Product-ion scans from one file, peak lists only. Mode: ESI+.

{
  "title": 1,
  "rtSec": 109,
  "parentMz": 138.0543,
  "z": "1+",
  "Mz": [138.050],
  "abundance": [1000]
}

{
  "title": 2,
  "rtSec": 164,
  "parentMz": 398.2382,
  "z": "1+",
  "Mz": [135.040, 142.064, 221.076, 241.045, 314.180, 382.199, 383.209, 398.240],
  "abundance": [15, 100, 49, 42, 6, 44, 16, 1000]
}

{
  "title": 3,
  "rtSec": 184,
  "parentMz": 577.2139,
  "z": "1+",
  "Mz": [110.061, 119.091, 121.980, 135.028, 151.042, 157.060, 163.037, 171.055, 190.041, 193.095, 219.073, 220.080, 229.052, 261.089, 279.097, 333.081, 350.094, 486.192],
  "abundance": [515, 441, 413, 217, 298, 268, 461, 305, 243, 281, 213, 476, 508, 793, 1000, 271, 396, 281]
}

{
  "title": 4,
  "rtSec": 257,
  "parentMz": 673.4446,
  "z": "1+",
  "Mz": [169.982, 230.031, 499.387, 538.071, 570.418, 571.425, 669.985, 673.447],
  "abundance": [6, 11, 6, 7, 18, 16, 10, 1000]
}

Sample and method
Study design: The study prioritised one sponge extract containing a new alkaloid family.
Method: UPLC-QTOF MS/MS, Agilent 6545
Run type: standard
Title: Marine Specimens Lab
Accession: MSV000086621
